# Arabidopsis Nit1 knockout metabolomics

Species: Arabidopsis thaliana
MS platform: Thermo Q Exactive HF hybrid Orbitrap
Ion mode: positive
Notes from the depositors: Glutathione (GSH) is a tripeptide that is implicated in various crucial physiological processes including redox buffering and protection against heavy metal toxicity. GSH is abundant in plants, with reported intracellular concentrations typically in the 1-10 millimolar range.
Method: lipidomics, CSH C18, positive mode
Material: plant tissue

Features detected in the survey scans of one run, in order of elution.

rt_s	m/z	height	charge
533	866.7278	2.2e6	1
533	425.3787	3.2e5	-
534	279.1456	3.6e5	-
535	914.6733	9.1e5	1
535	955.6553	3.5e5	-
536	920.7700	1.1e6	1
536	962.8186	9.8e5	1
536	919.7511	9.4e5	-
536	882.7348	5.3e5	1
536	223.1809	4.1e5	-
536	543.4933	3.9e5	1
536	163.1331	1.7e6	-
536	913.6696	1.6e6	-
536	764.6360	4.1e5	1
536	896.7509	3.8e5	-
537	704.6360	6.1e5	-
538	214.0326	3.8e5	-
538	279.1415	3.9e5	-
539	129.1024	5.0e5	-
539	705.6388	3.8e5	-
540	414.2702	9.8e5	-
540	317.1154	6.6e5	1
540	1018.8501	3.5e5	-
540	1021.8002	7.1e5	-
542	1016.8454	9.6e5	1
542	1022.8033	5.2e5	1
542	279.1775	3.8e5	-
542	665.6243	4.0e5	1
542	763.5744	3.3e5	1
543	746.0022	8.9e5	2
543	130.1614	4.2e5	-
543	773.6047	3.3e5	1
544	163.1331	1.7e6	-
544	214.0709	3.2e5	-
545	686.6462	6.4e5	1
545	167.0342	5.0e5	-
545	265.1439	3.1e5	-
546	1114.3022	4.9e5	1
546	747.6085	3.6e5	1
547	214.1090	4.4e5	-
548	279.1454	3.8e5	-
549	214.1057	6.3e5	-
549	789.6899	1.6e6	1
549	749.6970	8.0e5	1
549	805.6634	4.4e5	1
549	756.6873	3.4e5	1
550	214.0340	3.6e5	-
550	130.1615	4.7e5	-
551	994.3321	1.7e6	1
551	268.3004	7.7e5	1
551	1043.8417	4.5e5	1
551	279.1414	4.4e5	-
552	413.2669	3.6e6	-
552	550.5929	3.5e5	-
552	579.2934	3.5e5	1
553	323.1971	4.6e5	-
553	213.2318	3.4e5	-
553	214.9537	3.4e5	-
553	214.1021	1.4e6	-
555	214.0313	3.7e5	-
556	1114.2924	5.9e5	-
556	1160.3261	3.1e5	-
556	1115.2917	6.7e5	1
556	276.1993	4.1e5	-
557	125.6991	3.0e6	-
557	125.4801	1.9e6	3
557	125.5911	1.8e6	-
557	125.3690	1.7e6	-
557	282.3241	1.4e6	-
557	282.5737	1.4e6	2
557	282.0740	1.3e6	-
557	282.8235	9.1e5	-
557	1129.4350	8.9e5	1
557	282.3340	8.0e5	-
557	282.5836	7.8e5	2
557	282.8334	5.8e5	-
557	1199.3943	5.6e5	-
557	1198.3948	4.0e5	-
557	787.5804	2.3e6	1
557	1155.3269	1.3e6	1
557	1179.3263	1.2e6	1
557	829.5653	9.0e5	1
557	151.0755	8.4e5	-
557	1113.2927	8.3e5	-
557	1129.1712	8.1e5	1
557	282.0840	6.8e5	-
557	304.2138	4.8e5	-
557	794.6801	4.7e5	-
557	532.4405	4.1e5	-
557	842.7240	3.9e5	-
557	654.6201	3.7e5	-
557	191.6591	2.0e6	2
557	191.6647	1.3e6	-
557	191.9098	1.1e6	-
557	279.1527	7.8e5	-
557	191.9155	7.5e5	-
558	492.4054	5.1e5	-
558	871.7508	4.1e5	-
558	793.6621	3.4e5	-
558	663.4553	3.2e5	-
